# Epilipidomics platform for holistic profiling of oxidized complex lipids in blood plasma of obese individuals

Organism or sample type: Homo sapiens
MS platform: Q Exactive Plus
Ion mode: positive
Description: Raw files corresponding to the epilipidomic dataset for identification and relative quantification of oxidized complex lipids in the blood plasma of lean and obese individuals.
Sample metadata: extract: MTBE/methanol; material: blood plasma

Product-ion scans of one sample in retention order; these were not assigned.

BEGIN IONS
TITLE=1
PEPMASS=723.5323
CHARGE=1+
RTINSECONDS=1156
57.071 7
60.056 100
60.082 10
327.077 10
383.139 9
439.204 9
495.266 17
496.270 5
551.326 5
END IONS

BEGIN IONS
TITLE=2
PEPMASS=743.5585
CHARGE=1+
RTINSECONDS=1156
60.082 6
86.097 29
87.100 3
125.000 18
184.073 100
185.077 13
END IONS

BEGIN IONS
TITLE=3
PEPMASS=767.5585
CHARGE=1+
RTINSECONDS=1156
60.082 6
86.097 28
87.100 4
104.107 3
125.000 17
184.073 100
185.077 14
END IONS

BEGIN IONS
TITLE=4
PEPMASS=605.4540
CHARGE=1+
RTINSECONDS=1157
73.030 83
178.049 78
220.104 100
387.274 91
END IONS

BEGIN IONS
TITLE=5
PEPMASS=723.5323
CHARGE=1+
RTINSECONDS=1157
57.071 5
59.061 4
60.056 100
60.082 8
61.054 3
327.079 7
383.140 11
439.203 9
495.267 14
496.270 5
551.326 4
END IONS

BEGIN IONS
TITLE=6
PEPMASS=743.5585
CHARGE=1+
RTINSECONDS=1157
60.082 6
86.097 27
87.100 3
125.000 17
184.073 100
185.077 14
END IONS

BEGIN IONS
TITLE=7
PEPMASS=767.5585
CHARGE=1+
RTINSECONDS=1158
60.082 6
86.097 29
87.100 4
104.107 4
125.000 17
184.073 100
185.077 12
END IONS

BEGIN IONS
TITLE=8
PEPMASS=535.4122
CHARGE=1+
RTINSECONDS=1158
53.985 84
57.071 95
84.071 100
86.870 91
140.099 88
153.918 90
END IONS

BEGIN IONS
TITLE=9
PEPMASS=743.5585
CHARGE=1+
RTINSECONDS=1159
60.082 6
86.097 28
87.100 3
125.000 18
184.073 100
185.077 14
END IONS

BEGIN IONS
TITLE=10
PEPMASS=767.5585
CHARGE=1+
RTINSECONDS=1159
60.082 7
86.097 30
87.101 3
104.107 4
125.000 17
184.073 100
185.077 11
END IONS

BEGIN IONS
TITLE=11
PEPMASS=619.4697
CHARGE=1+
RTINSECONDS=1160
351.139 93
390.303 99
537.845 94
569.860 100
END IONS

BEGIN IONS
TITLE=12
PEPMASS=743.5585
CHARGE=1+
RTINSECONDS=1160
60.082 6
86.097 28
87.100 4
125.000 18
184.073 100
185.077 13
END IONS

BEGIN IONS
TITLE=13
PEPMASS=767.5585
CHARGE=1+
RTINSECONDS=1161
60.082 7
86.097 29
104.107 5
125.000 18
184.073 100
185.077 12
END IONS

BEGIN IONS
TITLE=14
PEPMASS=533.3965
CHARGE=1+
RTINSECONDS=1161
52.901 77
109.016 75
246.881 90
264.178 74
384.966 100
END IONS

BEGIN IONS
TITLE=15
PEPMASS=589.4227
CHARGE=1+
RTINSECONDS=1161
60.024 36
89.045 38
95.086 41
103.952 37
154.869 37
160.807 37
203.952 40
221.079 100
311.126 45
373.753 42
446.124 39
END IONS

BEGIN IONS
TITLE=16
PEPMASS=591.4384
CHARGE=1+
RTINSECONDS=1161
66.242 6
69.071 6
71.315 100
97.174 5
97.704 19
97.710 12
186.743 6
417.744 6
END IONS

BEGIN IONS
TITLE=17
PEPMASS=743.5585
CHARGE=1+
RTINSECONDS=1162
60.082 6
86.097 27
87.100 4
125.000 17
184.073 100
185.077 13
END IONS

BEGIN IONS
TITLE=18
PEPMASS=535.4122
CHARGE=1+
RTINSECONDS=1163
70.993 27
118.071 29
167.068 100
169.927 30
227.200 40
371.402 35
404.246 31
502.372 36
END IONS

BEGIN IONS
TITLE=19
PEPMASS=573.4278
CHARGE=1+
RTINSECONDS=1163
57.071 94
62.935 37
71.086 94
85.102 48
86.105 45
95.086 100
155.143 78
475.125 46
END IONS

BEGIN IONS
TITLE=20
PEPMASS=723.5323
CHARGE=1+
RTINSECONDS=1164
57.071 7
60.056 100
60.082 8
89.060 7
227.200 9
227.903 5
255.232 5
283.265 3
327.077 10
383.141 10
432.271 3
439.204 13
495.266 12
END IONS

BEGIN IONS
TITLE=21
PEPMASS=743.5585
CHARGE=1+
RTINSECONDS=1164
60.082 6
86.097 28
87.100 4
125.000 18
184.073 100
185.077 14
END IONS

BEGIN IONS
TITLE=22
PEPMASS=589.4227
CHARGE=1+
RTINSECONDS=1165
69.070 29
95.087 33
221.078 100
281.895 29
299.766 34
337.729 30
369.428 29
589.428 55
END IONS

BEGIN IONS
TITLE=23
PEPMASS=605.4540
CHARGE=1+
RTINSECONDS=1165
71.300 100
84.278 6
97.703 10
97.709 11
136.726 4
391.243 6
451.437 5
477.588 5
END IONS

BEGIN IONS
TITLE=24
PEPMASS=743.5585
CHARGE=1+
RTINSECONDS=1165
60.082 6
86.097 26
87.100 3
125.000 16
184.073 100
185.077 14
END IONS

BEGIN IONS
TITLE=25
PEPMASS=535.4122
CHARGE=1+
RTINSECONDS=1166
61.958 25
101.890 22
109.102 25
121.101 28
167.068 100
253.997 26
282.067 25
400.805 28
436.079 30
END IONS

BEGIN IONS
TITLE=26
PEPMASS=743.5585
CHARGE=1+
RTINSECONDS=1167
60.082 6
86.097 30
87.100 4
125.000 17
184.073 100
185.077 12
END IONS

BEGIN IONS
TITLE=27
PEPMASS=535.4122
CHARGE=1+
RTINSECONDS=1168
57.071 35
71.042 21
95.086 31
109.101 24
113.087 24
133.969 27
167.068 100
286.863 25
END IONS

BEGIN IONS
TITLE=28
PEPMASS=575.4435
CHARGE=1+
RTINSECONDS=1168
72.007 83
244.874 85
329.076 91
334.322 100
464.528 89
END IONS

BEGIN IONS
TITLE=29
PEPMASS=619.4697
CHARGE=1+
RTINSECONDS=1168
59.274 5
59.298 6
60.975 7
71.289 19
71.294 100
97.707 27
111.825 5
369.086 8
END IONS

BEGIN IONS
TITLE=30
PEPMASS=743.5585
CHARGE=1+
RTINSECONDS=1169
60.082 6
86.097 27
87.100 4
125.000 17
184.073 100
185.077 14
END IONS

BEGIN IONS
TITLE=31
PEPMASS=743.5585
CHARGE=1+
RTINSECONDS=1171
60.082 6
86.097 27
87.100 4
125.000 16
184.073 100
185.077 14
END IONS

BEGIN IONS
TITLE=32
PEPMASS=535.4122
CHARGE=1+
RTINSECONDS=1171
57.071 79
79.112 75
80.049 78
167.799 100
END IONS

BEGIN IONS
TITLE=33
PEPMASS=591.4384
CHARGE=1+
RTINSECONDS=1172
57.071 82
69.071 100
71.086 91
80.024 33
81.071 55
83.086 70
85.102 43
93.958 31
95.086 81
97.102 64
109.101 62
483.249 35
END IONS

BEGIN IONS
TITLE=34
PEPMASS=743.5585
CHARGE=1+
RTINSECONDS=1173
60.082 7
86.097 29
87.100 3
125.000 18
184.073 100
185.077 14
END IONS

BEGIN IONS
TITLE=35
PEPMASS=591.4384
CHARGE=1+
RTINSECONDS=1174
50.005 34
55.055 70
57.071 100
67.055 64
69.071 90
71.086 76
79.055 33
81.071 69
83.086 73
85.102 47
93.070 33
95.086 96
97.101 59
109.102 34
159.898 33
530.612 31
END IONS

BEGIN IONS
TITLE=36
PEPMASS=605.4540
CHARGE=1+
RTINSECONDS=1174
53.991 66
206.791 78
220.910 95
358.904 87
374.098 81
375.319 100
388.108 99
498.056 85
END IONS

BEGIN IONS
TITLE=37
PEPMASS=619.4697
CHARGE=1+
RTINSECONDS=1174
130.833 97
138.899 96
202.882 89
365.160 100
372.790 94
595.319 94
END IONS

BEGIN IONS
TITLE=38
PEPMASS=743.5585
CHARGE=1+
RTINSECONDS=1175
60.082 6
86.097 26
87.100 4
125.000 16
184.073 100
185.077 13
END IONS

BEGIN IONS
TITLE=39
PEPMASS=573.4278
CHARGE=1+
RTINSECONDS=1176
57.071 59
67.055 54
71.086 39
81.070 63
85.102 31
95.086 100
96.089 31
191.048 29
359.279 28
407.020 30
564.425 27
END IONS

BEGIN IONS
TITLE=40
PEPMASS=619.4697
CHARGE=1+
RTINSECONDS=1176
62.304 5
71.291 13
71.295 100
72.429 6
81.071 6
97.704 21
132.770 6
134.388 6
137.109 6
311.833 6
END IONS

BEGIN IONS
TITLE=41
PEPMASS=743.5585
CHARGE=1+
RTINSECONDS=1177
60.082 6
86.097 29
125.000 18
184.073 100
185.077 11
END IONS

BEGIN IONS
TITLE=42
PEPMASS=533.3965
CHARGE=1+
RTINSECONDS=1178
55.019 100
56.022 11
57.071 16
69.071 4
71.087 6
73.029 14
89.006 54
90.009 4
115.021 28
116.025 4
143.016 69
144.019 17
178.843 4
179.105 6
263.164 54
281.175 10
467.967 4
END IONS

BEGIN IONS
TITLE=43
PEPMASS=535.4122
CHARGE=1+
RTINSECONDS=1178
55.019 100
80.948 43
91.002 52
145.012 91
460.163 43
END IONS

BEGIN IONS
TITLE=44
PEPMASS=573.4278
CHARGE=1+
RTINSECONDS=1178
55.055 39
67.055 53
69.071 75
81.070 100
93.071 41
95.086 81
121.101 40
END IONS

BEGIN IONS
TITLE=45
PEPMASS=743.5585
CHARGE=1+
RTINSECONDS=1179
60.082 5
86.097 28
125.000 16
184.073 100
185.077 14
END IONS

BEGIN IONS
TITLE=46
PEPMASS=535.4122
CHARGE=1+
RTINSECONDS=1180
55.019 88
57.071 100
142.131 68
264.169 76
270.824 55
404.013 75
END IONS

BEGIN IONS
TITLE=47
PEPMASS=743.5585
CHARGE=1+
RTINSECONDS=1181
60.082 6
86.097 28
125.000 14
184.073 100
185.077 13
227.906 3
END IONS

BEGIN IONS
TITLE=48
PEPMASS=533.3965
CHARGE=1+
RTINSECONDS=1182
55.019 100
56.022 15
57.071 23
70.081 5
73.029 10
89.006 56
90.010 7
105.001 4
115.021 23
133.888 4
133.899 6
143.016 66
144.019 18
248.139 11
263.164 94
281.174 14
362.918 5
498.471 5
END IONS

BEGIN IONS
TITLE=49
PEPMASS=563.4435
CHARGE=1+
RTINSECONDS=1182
57.071 100
67.055 31
69.071 46
81.071 69
83.086 34
95.086 67
97.019 31
109.101 57
162.871 27
195.099 33
209.118 84
453.031 33
END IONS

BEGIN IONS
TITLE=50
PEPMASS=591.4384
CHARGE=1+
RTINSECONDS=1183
57.071 100
69.071 73
81.071 69
83.086 81
84.917 50
152.867 56
208.777 53
534.307 63
END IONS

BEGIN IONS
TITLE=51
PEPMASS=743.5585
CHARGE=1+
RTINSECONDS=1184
60.082 5
86.097 31
125.000 20
184.073 100
185.077 13
227.971 4
END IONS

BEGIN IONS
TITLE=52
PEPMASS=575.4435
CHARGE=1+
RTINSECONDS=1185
81.115 90
102.007 81
150.164 89
151.929 88
153.845 96
223.827 85
224.957 100
END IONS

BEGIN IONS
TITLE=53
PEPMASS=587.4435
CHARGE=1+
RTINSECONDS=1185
198.962 100
200.879 92
396.804 92
446.904 87
472.669 92
556.589 99
END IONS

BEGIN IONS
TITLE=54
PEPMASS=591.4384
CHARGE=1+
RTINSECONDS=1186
67.055 66
69.071 55
71.086 67
81.071 56
95.086 100
239.923 56
248.169 53
361.087 58
524.543 58
END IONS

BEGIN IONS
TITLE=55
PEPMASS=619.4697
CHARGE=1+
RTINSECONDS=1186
55.039 81
108.090 96
117.971 98
324.340 100
END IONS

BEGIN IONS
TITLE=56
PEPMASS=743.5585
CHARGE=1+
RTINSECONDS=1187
60.082 8
86.097 28
125.000 12
184.073 100
185.077 10
227.752 7
394.260 4
405.431 4
702.823 4
END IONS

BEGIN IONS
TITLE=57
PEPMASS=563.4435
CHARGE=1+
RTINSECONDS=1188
57.071 100
95.086 72
149.095 50
209.117 84
214.203 46
232.870 45
518.464 60
534.015 46
534.318 45
551.199 42
END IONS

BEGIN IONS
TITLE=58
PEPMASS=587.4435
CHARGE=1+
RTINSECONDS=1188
61.915 96
89.060 97
211.069 82
240.244 93
381.288 100
506.303 91
END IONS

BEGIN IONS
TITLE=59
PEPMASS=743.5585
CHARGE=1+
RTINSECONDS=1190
60.082 7
68.059 4
86.097 28
87.100 5
125.000 18
184.073 100
185.077 16
227.977 8
280.933 5
END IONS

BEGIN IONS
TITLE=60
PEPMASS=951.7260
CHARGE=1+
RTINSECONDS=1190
69.034 63
86.097 54
111.969 42
146.982 100
719.028 46
938.416 43
END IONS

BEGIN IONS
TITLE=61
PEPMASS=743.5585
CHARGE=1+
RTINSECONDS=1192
54.037 5
86.097 35
102.033 5
125.000 18
167.827 5
184.073 100
185.077 15
227.990 7
292.080 6
704.982 6
712.404 5
END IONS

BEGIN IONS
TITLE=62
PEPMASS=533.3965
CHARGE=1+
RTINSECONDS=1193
55.019 69
57.071 17
65.959 16
73.029 20
89.006 32
115.022 20
120.868 17
143.016 48
160.875 13
248.140 19
263.164 100
281.172 22
433.150 20
END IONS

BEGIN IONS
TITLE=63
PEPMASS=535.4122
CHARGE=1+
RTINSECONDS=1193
198.958 79
232.251 76
236.001 79
262.901 78
299.065 77
315.675 79
315.981 100
334.259 71
512.882 81
END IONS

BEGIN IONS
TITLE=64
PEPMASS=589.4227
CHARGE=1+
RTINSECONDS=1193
74.058 89
163.052 85
336.227 100
473.340 87
END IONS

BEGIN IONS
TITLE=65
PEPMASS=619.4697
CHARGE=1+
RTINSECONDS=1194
55.280 5
57.323 5
66.843 5
71.294 15
71.298 100
86.186 5
90.107 5
91.213 6
97.704 17
104.284 6
105.824 6
170.201 5
602.688 7
END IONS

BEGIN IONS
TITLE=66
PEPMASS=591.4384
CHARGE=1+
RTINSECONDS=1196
57.071 100
76.890 57
95.086 60
292.893 52
308.780 48
318.243 53
443.061 66
END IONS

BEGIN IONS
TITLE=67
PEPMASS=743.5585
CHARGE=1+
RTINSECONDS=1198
86.097 34
87.100 6
125.000 20
184.073 100
185.077 10
227.992 10
300.898 6
438.139 7
464.919 6
654.284 6
739.387 8
END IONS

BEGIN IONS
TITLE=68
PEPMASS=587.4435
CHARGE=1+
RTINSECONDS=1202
51.521 6
55.305 6
63.784 6
71.343 100
75.189 7
82.952 6
97.708 14
176.309 6
326.471 6
365.538 7
480.502 7
578.727 8
END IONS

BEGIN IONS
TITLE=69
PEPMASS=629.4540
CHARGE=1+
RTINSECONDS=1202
201.208 40
373.282 100
479.510 52
END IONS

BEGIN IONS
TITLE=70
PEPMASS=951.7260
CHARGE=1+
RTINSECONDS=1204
81.070 50
86.097 82
126.939 44
146.981 100
202.240 38
227.200 50
494.073 41
728.989 50
END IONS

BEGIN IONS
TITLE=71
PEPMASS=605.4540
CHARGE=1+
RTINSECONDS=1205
57.071 88
57.916 42
67.055 84
69.071 100
71.086 69
73.029 48
81.070 89
83.086 68
95.086 67
97.102 49
109.101 48
135.136 38
171.847 43
END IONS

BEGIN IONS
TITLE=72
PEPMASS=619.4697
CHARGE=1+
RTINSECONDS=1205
71.298 100
89.060 6
97.703 11
97.709 16
150.314 5
163.533 5
334.810 5
527.278 6
END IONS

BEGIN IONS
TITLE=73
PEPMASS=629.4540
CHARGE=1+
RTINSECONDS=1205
59.925 42
373.282 100
574.593 44
END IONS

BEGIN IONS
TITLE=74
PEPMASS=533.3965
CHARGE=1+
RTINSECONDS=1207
55.019 87
57.071 35
89.006 57
108.948 21
115.021 24
143.016 50
197.017 20
263.164 100
269.841 27
287.106 21
END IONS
